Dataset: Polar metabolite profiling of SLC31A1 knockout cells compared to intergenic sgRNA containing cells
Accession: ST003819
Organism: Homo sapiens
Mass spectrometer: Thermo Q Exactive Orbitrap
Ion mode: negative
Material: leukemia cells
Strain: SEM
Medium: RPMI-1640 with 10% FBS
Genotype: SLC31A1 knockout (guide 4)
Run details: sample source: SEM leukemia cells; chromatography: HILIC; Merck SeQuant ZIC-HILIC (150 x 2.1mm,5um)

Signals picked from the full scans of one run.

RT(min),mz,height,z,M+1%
1.78,379.207,6.7e5,-,-
1.78,289.980,6.2e5,-,-
1.78,426.986,5.4e5,-,-
1.78,423.232,5.3e5,-,-
1.78,485.992,5.1e5,-,-
1.78,768.558,4.8e5,-,-
1.78,288.016,3.3e5,-,-
1.78,81.689,3.3e5,-,-
1.78,307.137,3.0e5,-,-
1.78,388.061,2.7e5,-,-
1.80,151.981,9.4e5,-,-
1.80,832.988,7.8e5,1,49
1.80,318.998,6.2e5,-,-
1.80,154.004,5.9e5,-,-
1.80,316.011,4.9e5,-,-
1.80,110.991,4.4e5,-,-
1.80,379.197,4.3e5,-,-
1.80,230.994,4.2e5,-,-
1.80,214.000,3.7e5,-,-
1.80,164.018,3.6e5,-,-
1.80,321.001,2.5e5,-,-
1.80,486.940,2.4e5,-,-
1.80,106.995,1.7e5,-,-
1.82,393.022,1.4e6,1,24
1.82,336.021,9.6e5,-,-
1.82,199.170,9.2e5,-,-
1.82,339.254,6.2e5,1,31
1.82,806.596,3.0e5,-,-
1.82,584.358,2.7e5,-,-
1.82,698.010,2.3e5,-,-
1.82,277.975,1.7e5,-,-
1.84,309.171,1.1e6,-,-
1.84,299.202,1.1e6,-,-
1.84,269.139,8.9e5,-,-
1.84,248.080,7.6e5,-,-
1.84,301.218,5.1e5,-,-
1.84,135.030,3.7e5,-,-
1.84,583.931,3.4e5,-,-
1.84,892.576,2.4e5,-,-
1.84,357.135,2.1e5,-,-
1.86,313.182,4.5e5,-,-
1.86,185.155,3.9e5,-,-
1.86,236.484,2.8e5,-,-
1.88,349.978,8.5e5,-,-
1.88,503.973,6.4e5,1,29
1.88,682.015,5.2e5,-,-
1.88,332.975,3.9e5,-,-
1.88,251.483,3.3e5,-,-
1.88,774.549,2.1e5,-,-
1.90,171.139,1.9e6,1,13
1.90,258.008,1.3e6,-,-
1.90,456.974,1.2e6,1,31
1.90,551.955,7.7e5,-,-
1.90,210.041,7.6e5,-,-
1.90,579.936,2.2e5,-,-
1.90,499.100,1.8e5,-,-
1.91,132.057,6.4e5,-,-
1.91,163.063,3.7e5,-,-
1.91,121.052,3.5e5,-,-
1.91,133.052,2.8e5,-,-
1.91,148.052,2.4e5,-,-
1.91,257.981,2.3e5,-,-
1.91,262.064,2.3e5,-,-
1.91,120.057,2.1e5,-,-
1.91,136.052,2.1e5,-,-
1.91,253.144,1.7e5,-,-
1.93,639.901,1.1e6,1,24
1.93,332.984,3.9e5,-,-
1.93,498.289,3.6e5,-,-
1.93,515.991,3.0e5,-,-
1.93,376.973,2.7e5,-,-
1.93,776.564,2.3e5,-,-
1.93,253.181,1.8e5,-,-
1.93,556.327,1.7e5,-,-
1.95,197.049,2.1e5,-,-
1.95,806.560,2.0e5,-,-
1.97,143.108,1.0e6,-,-
1.97,315.197,8.7e5,1,22
1.97,354.962,8.7e5,1,17
1.97,317.212,2.1e5,-,-
1.97,267.014,1.8e5,-,-
1.99,212.012,1.7e6,1,9
1.99,289.102,1.7e6,1,18
1.99,591.944,1.2e6,1,22
1.99,373.129,1.1e6,1,27
1.99,757.101,3.3e5,1,47
1.99,167.038,3.2e5,-,-
1.99,395.020,1.9e5,-,-
2.01,143.108,2.4e6,1,9
2.01,279.044,1.2e6,1,15
2.01,575.949,5.7e5,-,-
2.01,323.035,3.6e5,-,-
2.01,747.041,2.8e5,-,-
2.01,329.233,2.6e5,-,-
2.01,318.968,2.2e5,-,-
2.01,283.191,1.9e5,-,-
2.03,329.176,3.9e5,1,23
2.03,361.166,2.2e5,-,-
2.03,303.948,2.0e5,-,-
2.03,344.027,1.9e5,-,-
2.03,349.202,1.7e5,-,-
2.05,282.021,2.8e5,-,-
2.07,182.038,5.2e5,-,-
2.07,106.041,4.8e5,-,-
2.09,242.176,1.5e6,1,15
2.09,168.984,7.6e5,-,-
2.09,214.018,4.5e5,-,-
2.09,116.928,2.8e5,-,-
2.09,448.307,2.4e5,-,-
2.09,168.030,2.0e5,-,-
2.09,471.069,2.0e5,-,-
2.11,209.009,1.3e6,1,10
2.11,208.025,5.0e5,-,-
2.11,154.006,4.3e5,-,-
2.11,224.039,4.2e5,1,20
2.11,353.052,2.5e5,-,-
2.11,289.932,2.2e5,-,-
2.11,465.018,1.8e5,-,-
2.13,197.996,1.2e6,1,9
2.13,393.981,1.0e6,1,15
2.13,180.030,9.8e5,-,-
2.13,250.054,6.5e5,1,15
2.13,136.040,5.2e5,-,-
2.13,239.140,2.6e5,-,-
2.13,596.962,2.1e5,-,-
2.13,881.063,1.9e5,-,-
2.13,177.056,1.8e5,-,-
2.13,193.014,1.7e5,-,-
2.15,457.053,2.4e6,1,24
2.15,413.064,4.9e5,1,26
2.15,259.046,3.1e5,-,-
2.15,517.989,2.8e5,-,-
2.15,194.906,2.5e5,-,-
2.15,375.145,2.5e5,1,27
2.15,295.046,2.4e5,-,-
2.15,331.192,2.4e5,-,-
2.15,187.007,2.2e5,-,-
2.15,269.030,2.2e5,-,-
2.15,366.063,1.8e5,-,-
2.15,184.017,1.7e5,-,-
2.16,224.056,7.5e5,-,-
2.16,223.025,6.0e5,-,-
2.16,295.898,5.0e5,-,-
2.16,153.019,3.2e5,-,-
2.16,312.055,3.0e5,-,-
2.18,120.999,2.1e6,-,-
2.18,297.025,7.1e5,1,20
2.18,297.062,4.5e5,-,-
2.18,212.056,2.4e5,-,-
2.18,228.160,2.3e5,-,-
2.20,646.987,2.3e6,1,32
2.20,577.027,2.1e5,-,-
2.20,145.087,1.9e5,-,-
2.22,210.041,1.5e6,1,10
2.22,171.103,6.4e5,-,-
2.22,166.051,4.9e5,-,-
2.22,195.030,2.6e5,-,-
2.22,260.050,1.8e5,-,-
2.22,96.977,1.8e5,-,-
2.24,148.988,5.2e5,-,-
2.24,561.970,5.2e5,-,-
2.24,241.035,3.4e5,-,-
2.24,449.048,3.0e5,-,-
2.24,226.036,2.4e5,-,-
2.24,185.028,2.3e5,-,-
2.24,157.087,2.1e5,-,-
2.24,207.012,2.1e5,-,-
2.24,150.020,1.9e5,-,-
2.24,156.012,1.9e5,-,-
2.26,141.983,1.8e6,-,-
2.26,129.056,9.5e5,-,-
2.26,212.020,4.7e5,-,-
2.26,529.996,4.1e5,-,-
2.26,261.061,3.7e5,-,-
2.26,211.025,3.7e5,-,-
2.26,93.034,3.5e5,-,-
2.26,334.050,2.7e5,-,-
2.26,443.038,2.4e5,-,-
2.28,125.988,1.4e6,-,-
2.28,127.985,4.7e5,-,-
2.28,128.993,4.0e5,-,-
2.28,121.052,2.3e5,-,-
2.28,122.036,1.9e5,-,-
2.28,181.014,1.9e5,-,-
2.30,199.976,2.2e6,1,10
2.30,143.980,7.6e5,-,-
2.30,140.035,5.7e5,-,-
2.30,107.036,1.8e5,-,-
2.30,134.036,1.7e5,-,-
2.34,126.996,1.3e6,-,-
2.34,152.035,9.3e5,-,-
2.34,257.030,2.7e5,-,-
2.34,199.008,2.2e5,-,-
2.34,142.986,1.8e5,-,-
2.36,169.014,7.0e5,-,-
2.36,246.034,3.3e5,-,-
2.38,196.025,6.4e5,-,-
2.38,197.013,4.1e5,-,-
2.38,312.996,3.0e5,-,-
2.38,226.072,1.8e5,-,-
2.40,238.036,3.6e5,-,-
2.40,164.035,2.0e5,-,-
2.40,96.977,1.8e5,-,-
2.42,178.984,9.2e5,-,-
2.42,148.988,7.4e5,-,-
2.42,178.981,4.7e5,-,-
2.42,193.025,3.0e5,-,-
2.42,123.008,2.7e5,-,-
2.42,237.040,2.5e5,-,-
2.42,287.041,2.3e5,-,-
2.42,350.045,2.0e5,-,-
2.42,87.045,2.0e5,-,-
2.43,152.035,1.0e6,1,13
2.43,232.024,2.7e5,-,-
2.45,121.041,6.6e5,-,-
2.45,149.035,4.8e5,-,-
2.45,172.991,3.9e5,-,-
2.45,172.025,2.8e5,-,-
2.45,151.001,2.7e5,-,-
2.45,198.041,1.9e5,-,-
2.47,116.907,1.5e6,-,-
2.47,118.904,1.4e6,-,-
2.47,151.040,5.9e5,-,-
2.47,313.056,4.3e5,-,-
2.47,162.894,4.0e5,-,-
2.47,160.897,3.8e5,-,-
2.47,222.993,3.8e5,-,-
2.47,96.977,1.8e5,-,-
2.49,317.051,6.3e5,1,22
2.49,113.024,6.2e5,-,-
2.49,120.901,5.1e5,-,-
2.51,135.986,2.1e6,-,-
2.51,122.002,1.0e6,-,-
2.51,329.051,6.8e5,-,-
2.51,178.926,5.4e5,-,-
2.51,179.003,4.9e5,-,-
2.51,148.944,3.6e5,-,-
2.51,171.996,1.8e5,-,-
2.51,222.892,1.7e5,-,-
2.53,549.968,2.0e5,-,-
2.53,171.012,1.9e5,-,-
2.55,106.041,8.3e5,-,-
2.55,121.029,7.2e5,-,-
2.55,133.017,4.6e5,-,-
2.55,254.067,2.3e5,-,-
2.55,210.004,2.2e5,-,-
2.57,123.009,2.9e5,-,-
2.57,193.001,1.9e5,-,-
2.59,109.041,5.5e5,-,-
2.59,132.057,4.7e5,-,-
2.59,150.998,2.8e5,-,-
2.59,121.052,2.8e5,-,-
2.59,470.948,2.7e5,-,-
2.61,122.002,1.1e6,-,-
2.61,178.927,4.7e5,-,-
2.61,124.040,3.4e5,-,-
2.61,242.067,3.4e5,-,-
2.61,248.973,3.2e5,-,-
2.61,135.971,3.1e5,-,-
2.61,192.998,2.9e5,-,-
2.61,192.030,2.8e5,-,-
2.61,369.047,2.7e5,-,-
2.61,149.004,1.8e5,-,-
2.63,196.062,4.7e5,-,-
2.63,222.993,4.2e5,-,-
2.63,398.970,3.0e5,-,-
2.63,165.988,2.3e5,-,-
2.63,164.982,1.9e5,-,-
2.63,423.999,1.9e5,-,-
2.63,84.009,1.8e5,-,-
2.63,447.013,1.8e5,-,-
2.63,224.020,1.7e5,-,-
2.65,227.020,2.0e6,-,-
2.65,178.984,1.2e6,-,-
2.65,243.051,3.9e5,-,-
2.65,151.001,3.0e5,-,-
2.65,396.948,2.2e5,-,-
2.65,178.966,1.9e5,-,-
2.65,168.030,1.9e5,-,-
2.67,83.014,2.3e6,-,-
2.67,85.029,3.0e5,-,-
2.67,435.033,2.2e5,-,-
2.67,185.987,2.0e5,-,-
2.67,136.990,1.8e5,-,-
2.68,129.019,1.0e6,-,-
2.68,184.025,2.0e5,-,-
2.70,98.025,2.1e5,-,-
2.72,154.998,1.3e6,1,8
2.72,213.041,3.9e5,-,-
2.72,306.967,2.1e5,-,-
2.72,107.036,2.1e5,-,-
2.72,183.030,1.7e5,-,-
2.74,148.988,8.5e5,-,-
2.74,130.017,4.5e5,-,-
2.74,222.041,3.9e5,-,-
2.74,524.948,2.6e5,-,-
2.74,106.041,2.4e5,-,-
2.74,170.991,2.2e5,-,-
2.74,163.982,1.7e5,-,-
2.76,149.994,9.1e5,-,-
2.76,240.051,8.5e5,1,15
2.76,197.009,8.1e5,-,-
2.76,179.003,5.9e5,-,-
2.76,210.041,5.1e5,-,-
2.76,185.045,3.3e5,-,-
2.76,96.977,2.4e5,-,-
2.78,261.937,1.8e6,1,12
2.78,126.012,1.6e6,1,11
2.78,120.009,1.5e6,-,-
2.78,215.020,9.9e5,-,-
2.78,426.937,4.6e5,-,-
2.78,714.928,4.1e5,-,-
2.78,149.002,3.7e5,-,-
2.78,173.018,3.5e5,-,-
2.78,364.061,3.5e5,-,-
2.78,434.070,3.1e5,-,-
2.78,508.012,3.0e5,-,-
2.78,153.067,2.7e5,-,-
2.78,78.011,2.6e5,-,-
2.78,179.009,2.1e5,-,-
2.80,223.980,5.7e5,-,-
2.80,148.946,4.6e5,-,-
2.80,284.023,3.0e5,-,-
2.80,178.976,2.4e5,-,-
2.80,114.056,2.2e5,-,-
2.80,126.905,2.2e5,-,-
2.82,186.041,1.9e6,-,-
2.82,105.019,6.0e5,-,-
2.82,139.007,3.5e5,-,-
2.82,150.998,3.4e5,-,-
2.82,115.040,2.2e5,-,-
2.82,132.012,2.0e5,-,-
2.84,178.985,1.3e6,-,-
2.84,322.907,8.9e5,-,-
2.84,446.939,4.7e5,-,-
2.84,549.950,4.5e5,-,-
2.84,101.061,2.9e5,-,-
2.84,311.041,1.9e5,-,-
2.84,429.022,1.9e5,-,-
2.86,468.953,2.2e6,1,23
2.86,121.041,1.5e6,1,9
2.86,151.981,9.5e5,-,-
2.86,123.008,4.1e5,-,-
2.86,195.030,4.0e5,-,-
2.86,109.041,3.9e5,-,-
2.88,195.004,2.2e6,-,-
2.88,124.994,1.6e6,-,-
2.88,136.040,7.3e5,-,-
2.88,141.019,4.5e5,-,-
2.88,102.002,4.0e5,-,-
2.88,192.998,3.1e5,-,-
2.88,136.990,1.9e5,-,-
2.88,120.994,1.9e5,-,-
2.90,179.992,1.3e6,-,-
2.90,151.998,5.8e5,-,-
2.90,179.976,4.8e5,-,-
2.90,225.004,4.7e5,-,-
2.90,327.036,3.3e5,-,-
2.90,165.988,2.4e5,-,-
2.90,222.893,2.3e5,-,-
2.90,788.549,1.9e5,-,-
2.90,446.719,1.9e5,-,-
2.92,122.002,1.3e6,-,-
2.92,239.020,8.3e5,-,-
2.92,407.002,8.1e5,1,18
2.92,245.067,5.0e5,-,-
2.92,271.046,3.8e5,-,-
2.92,132.987,3.2e5,-,-
2.92,207.030,2.3e5,-,-
2.93,241.035,1.9e6,1,12
2.93,224.020,2.7e5,-,-
2.93,138.002,2.4e5,-,-
2.93,289.056,2.3e5,-,-
2.95,179.989,1.1e6,-,-
2.95,147.056,7.9e5,-,-
2.95,121.983,7.6e5,-,-
2.95,491.883,4.0e5,-,-
2.95,484.927,2.9e5,-,-
2.95,164.996,2.4e5,-,-
2.95,348.978,2.0e5,-,-
2.95,164.035,1.9e5,-,-
2.97,453.024,7.0e5,1,24
2.97,135.002,6.1e5,-,-
2.97,178.927,5.6e5,-,-
2.97,226.072,4.8e5,-,-
2.97,94.006,2.2e5,-,-
2.97,219.041,2.1e5,-,-
2.99,123.056,1.9e6,1,8
2.99,224.986,6.2e5,-,-
2.99,447.013,1.9e5,-,-
2.99,99.009,1.9e5,-,-
3.01,490.881,1.7e6,-,-
3.01,229.035,6.6e5,-,-
3.01,261.061,5.1e5,-,-
3.01,225.040,4.1e5,-,-
3.01,742.955,3.6e5,-,-
3.01,150.056,3.5e5,-,-
3.01,165.988,2.1e5,-,-
3.03,165.019,1.5e6,1,10
3.03,194.046,1.2e6,1,10
